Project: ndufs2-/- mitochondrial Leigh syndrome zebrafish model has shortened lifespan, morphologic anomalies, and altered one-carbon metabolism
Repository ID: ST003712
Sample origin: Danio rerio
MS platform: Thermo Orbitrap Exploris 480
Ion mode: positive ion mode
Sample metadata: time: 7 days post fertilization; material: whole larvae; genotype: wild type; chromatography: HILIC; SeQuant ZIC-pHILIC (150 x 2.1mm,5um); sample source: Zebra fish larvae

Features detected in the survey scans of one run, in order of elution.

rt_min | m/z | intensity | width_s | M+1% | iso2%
6.91 | 809.933 | 7.0e4 | 10 | - | -
6.94 | 190.119 | 6.6e5 | 11 | 8 | -
6.94 | 173.092 | 2.3e5 | 13 | - | -
6.94 | 161.092 | 2.2e5 | 9 | - | -
6.94 | 672.335 | 9.8e4 | 13 | - | -
6.96 | 369.214 | 1.4e5 | 16 | - | -
6.96 | 260.045 | 1.3e5 | 10 | - | -
6.96 | 224.042 | 1.2e5 | 9 | - | -
6.96 | 260.040 | 1.1e5 | 9 | - | -
6.96 | 676.836 | 9.9e4 | 16 | - | -
6.96 | 227.114 | 9.4e4 | 7 | - | -
6.96 | 333.203 | 7.6e4 | 9 | - | -
6.96 | 112.896 | 7.0e4 | 14 | - | -
6.96 | 205.119 | 6.7e4 | 11 | - | -
6.96 | 373.107 | 6.6e4 | 11 | - | -
6.96 | 771.405 | 6.5e4 | 16 | - | -
6.99 | 290.088 | 4.6e5 | 9 | - | -
6.99 | 214.065 | 3.9e5 | 10 | 11 | -
6.99 | 238.058 | 3.5e5 | 10 | - | -
6.99 | 127.051 | 3.0e5 | 9 | - | -
6.99 | 362.107 | 2.3e5 | 9 | - | -
6.99 | 180.069 | 2.3e5 | 9 | - | -
6.99 | 308.098 | 2.0e5 | 9 | - | -
6.99 | 164.092 | 1.5e5 | 10 | - | -
6.99 | 238.063 | 1.4e5 | 9 | - | -
6.99 | 340.125 | 1.4e5 | 9 | - | -
6.99 | 276.014 | 1.3e5 | 7 | - | -
6.99 | 378.081 | 1.2e5 | 6 | - | -
6.99 | 276.019 | 1.0e5 | 9 | - | -
6.99 | 822.729 | 9.7e4 | 36 | - | -
6.99 | 274.134 | 9.1e4 | 10 | - | -
6.99 | 384.089 | 9.1e4 | 9 | - | -
6.99 | 246.109 | 8.6e4 | 10 | - | -
6.99 | 302.135 | 8.0e4 | 19 | - | -
6.99 | 816.412 | 7.5e4 | 12 | - | -
6.99 | 275.136 | 7.4e4 | 7 | - | -
6.99 | 400.063 | 7.3e4 | 7 | - | -
6.99 | 298.001 | 7.1e4 | 7 | - | -
6.99 | 248.125 | 6.6e4 | 9 | - | -
6.99 | 185.038 | 6.5e4 | 9 | - | -
7.01 | 164.093 | 2.6e5 | 21 | - | -
7.01 | 488.729 | 2.2e5 | 10 | 47 | -
7.01 | 147.077 | 1.9e5 | 9 | - | -
7.01 | 178.108 | 1.8e5 | 13 | - | -
7.01 | 207.098 | 1.4e5 | 9 | - | -
7.01 | 330.130 | 9.1e4 | 10 | - | -
7.01 | 194.103 | 8.4e4 | 16 | - | -
7.01 | 579.304 | 7.1e4 | 11 | - | -
7.03 | 90.055 | 8.1e5 | 6 | - | -
7.03 | 367.095 | 8.0e5 | 26 | - | -
7.03 | 312.112 | 2.1e5 | 9 | - | -
7.03 | 334.094 | 1.8e5 | 9 | - | -
7.03 | 294.101 | 1.2e5 | 9 | - | -
7.03 | 261.201 | 8.2e4 | 9 | - | -
7.03 | 1154.567 | 8.1e4 | 19 | - | -
7.03 | 867.482 | 7.5e4 | 20 | - | -
7.03 | 846.295 | 6.5e4 | 13 | - | -
7.06 | 171.150 | 1.5e6 | 164 | - | -
7.06 | 347.230 | 2.1e5 | 26 | - | -
7.06 | 545.305 | 1.6e5 | 13 | - | -
7.06 | 389.204 | 1.3e5 | 11 | - | -
7.06 | 350.068 | 8.3e4 | 6 | - | -
7.06 | 120.102 | 7.3e4 | 26 | - | -
7.06 | 213.064 | 7.3e4 | 6 | - | -
7.08 | 210.063 | 1.1e6 | 4 | - | -
7.08 | 255.092 | 9.8e5 | 4 | - | -
7.08 | 357.214 | 7.4e5 | 14 | 15 | -
7.08 | 547.287 | 6.0e5 | 17 | 55 | -
7.08 | 175.108 | 5.6e5 | 11 | - | -
7.08 | 274.188 | 3.4e5 | 14 | - | -
7.08 | 317.219 | 2.8e5 | 21 | - | -
7.08 | 416.263 | 1.2e5 | 16 | - | -
7.08 | 197.090 | 1.1e5 | 7 | - | -
7.08 | 218.114 | 9.9e4 | 11 | - | -
7.08 | 327.096 | 9.8e4 | 10 | - | -
7.08 | 823.063 | 7.1e4 | 11 | - | -
7.08 | 495.257 | 6.6e4 | 9 | - | -
7.11 | 288.167 | 5.1e5 | 11 | - | -
7.11 | 278.149 | 3.7e5 | 9 | 16 | -
7.11 | 148.097 | 3.2e5 | 11 | - | -
7.11 | 665.679 | 2.9e5 | 14 | - | -
7.11 | 311.122 | 1.9e5 | 10 | - | -
7.11 | 737.865 | 1.9e5 | 17 | 86 | -
7.11 | 195.123 | 1.8e5 | 7 | - | -
7.11 | 603.296 | 1.4e5 | 9 | 50 | -
7.11 | 374.241 | 1.3e5 | 31 | - | -
7.11 | 578.803 | 1.3e5 | 17 | - | -
7.11 | 486.797 | 1.2e5 | 11 | 60 | -
7.11 | 589.090 | 1.1e5 | 10 | - | -
7.11 | 243.134 | 8.8e4 | 7 | - | -
7.11 | 276.138 | 8.2e4 | 9 | - | -
7.11 | 457.113 | 6.8e4 | 10 | - | -
7.13 | 997.514 | 5.3e5 | 21 | - | -
7.13 | 665.010 | 4.8e5 | 16 | 34 | -
7.13 | 290.137 | 4.1e5 | 11 | - | -
7.13 | 290.161 | 3.1e5 | 11 | - | -
7.13 | 261.145 | 2.0e5 | 11 | - | -
7.13 | 213.124 | 1.5e5 | 14 | - | -
7.13 | 1048.531 | 1.4e5 | 10 | - | -
7.13 | 822.060 | 1.4e5 | 26 | 112 | -
7.13 | 204.087 | 1.2e5 | 14 | - | -
7.13 | 230.248 | 1.0e5 | 23 | - | -
7.13 | 336.080 | 9.8e4 | 11 | - | -
7.13 | 573.116 | 9.4e4 | 10 | - | -
7.13 | 672.410 | 8.2e4 | 24 | - | -
7.13 | 531.290 | 7.5e4 | 7 | - | -
7.13 | 214.091 | 7.0e4 | 19 | - | -
7.13 | 643.834 | 6.9e4 | 7 | - | -
7.13 | 488.284 | 6.9e4 | 11 | - | -
7.13 | 389.240 | 6.4e4 | 9 | - | -
7.15 | 176.129 | 1.3e6 | 10 | - | -
7.15 | 192.052 | 5.5e5 | 10 | - | -
7.15 | 289.135 | 4.8e5 | 10 | - | -
7.15 | 255.086 | 3.6e5 | 11 | - | -
7.15 | 343.137 | 3.2e5 | 7 | - | -
7.15 | 237.075 | 2.8e5 | 10 | - | -
7.15 | 208.083 | 2.6e5 | 11 | - | -
7.15 | 350.102 | 2.4e5 | 9 | - | -
7.15 | 177.087 | 2.0e5 | 9 | - | -
7.15 | 312.142 | 2.0e5 | 9 | - | -
7.15 | 289.147 | 1.7e5 | 10 | - | -
7.15 | 270.149 | 1.7e5 | 22 | - | -
7.15 | 293.042 | 1.4e5 | 11 | - | -
7.15 | 529.140 | 1.3e5 | 7 | - | -
7.15 | 113.035 | 1.3e5 | 10 | - | -
7.15 | 274.117 | 1.2e5 | 10 | - | -
7.15 | 218.068 | 1.2e5 | 11 | - | -
7.15 | 610.806 | 1.2e5 | 10 | - | -
7.15 | 380.045 | 1.1e5 | 11 | - | -
7.15 | 279.102 | 1.1e5 | 10 | - | -
7.15 | 388.136 | 1.0e5 | 10 | - | -
7.15 | 166.073 | 9.7e4 | 9 | - | -
7.15 | 186.035 | 8.7e4 | 30 | - | -
7.15 | 204.045 | 8.3e4 | 24 | - | -
7.15 | 494.278 | 8.0e4 | 9 | - | -
7.15 | 289.150 | 8.0e4 | 7 | - | -
7.15 | 1155.068 | 7.3e4 | 16 | - | -
7.15 | 331.210 | 6.8e4 | 14 | - | -
7.15 | 174.092 | 6.5e4 | 24 | - | -
7.18 | 298.053 | 1.4e6 | 13 | 9 | -
7.18 | 239.151 | 1.3e6 | 7 | - | -
7.18 | 314.027 | 1.1e6 | 13 | 10 | 7
7.18 | 551.135 | 4.7e5 | 10 | 25 | -
7.18 | 269.117 | 4.6e5 | 10 | - | -
7.18 | 529.153 | 4.4e5 | 10 | 22 | -
7.18 | 263.161 | 2.4e5 | 9 | - | -
7.18 | 567.108 | 2.3e5 | 10 | - | -
7.18 | 166.108 | 2.3e5 | 21 | - | -
7.18 | 634.342 | 2.0e5 | 11 | 35 | -
7.18 | 479.766 | 1.4e5 | 16 | 70 | -
7.18 | 694.860 | 1.1e5 | 17 | 135 | -
7.18 | 284.135 | 9.8e4 | 9 | - | -
7.18 | 1089.856 | 9.7e4 | 11 | - | -
7.18 | 775.398 | 9.0e4 | 11 | - | -
7.18 | 184.074 | 8.1e4 | 20 | - | -
7.18 | 159.077 | 7.1e4 | 23 | - | -
7.18 | 605.064 | 6.4e4 | 6 | - | -
7.20 | 786.166 | 1.0e6 | 11 | 28 | 7
7.20 | 343.235 | 9.0e5 | 10 | 17 | -
7.20 | 997.012 | 5.2e5 | 19 | 61 | -
7.20 | 665.345 | 4.9e5 | 16 | - | -
7.20 | 268.133 | 4.0e5 | 20 | - | -
7.20 | 246.182 | 3.2e5 | 11 | - | -
7.20 | 385.130 | 2.9e5 | 10 | - | -
7.20 | 330.001 | 2.3e5 | 14 | - | -
7.20 | 808.148 | 2.0e5 | 11 | 39 | -
7.20 | 388.256 | 1.9e5 | 11 | - | -
7.20 | 281.125 | 1.7e5 | 10 | - | -
7.20 | 345.225 | 1.7e5 | 16 | - | -
7.20 | 502.786 | 1.6e5 | 11 | - | -
7.20 | 357.153 | 1.6e5 | 9 | - | -
7.20 | 233.107 | 1.5e5 | 10 | - | -
7.20 | 404.251 | 1.5e5 | 11 | - | -
7.20 | 263.062 | 1.4e5 | 7 | - | -
7.20 | 461.130 | 1.3e5 | 10 | - | -
7.20 | 199.039 | 1.2e5 | 6 | - | -
7.20 | 236.082 | 1.2e5 | 9 | - | -
7.20 | 503.295 | 9.4e4 | 13 | - | -
7.20 | 1093.546 | 7.3e4 | 11 | - | -
7.20 | 172.121 | 7.3e4 | 7 | - | -
7.20 | 375.225 | 7.0e4 | 7 | - | -
7.20 | 207.160 | 7.0e4 | 24 | - | -
7.20 | 117.102 | 6.4e4 | 24 | - | -
7.23 | 166.054 | 1.4e6 | 7 | 5 | -
7.23 | 441.156 | 6.7e5 | 10 | 16 | -
7.23 | 200.049 | 6.1e5 | 20 | - | -
7.23 | 298.098 | 2.8e5 | 9 | - | -
7.23 | 244.076 | 2.6e5 | 9 | - | -
7.23 | 210.134 | 2.4e5 | 21 | - | -
7.23 | 610.304 | 2.2e5 | 14 | - | -
7.23 | 230.103 | 2.0e5 | 9 | - | -
7.23 | 174.088 | 1.9e5 | 11 | - | -
7.23 | 275.136 | 1.8e5 | 6 | - | -
7.23 | 263.074 | 1.7e5 | 7 | - | -
7.23 | 136.062 | 1.7e5 | 39 | - | -
7.23 | 162.043 | 1.6e5 | 11 | - | -
7.23 | 208.118 | 1.4e5 | 17 | - | -
7.23 | 206.139 | 1.3e5 | 11 | - | -
7.23 | 345.189 | 1.2e5 | 7 | - | -
7.23 | 210.080 | 1.2e5 | 20 | - | -
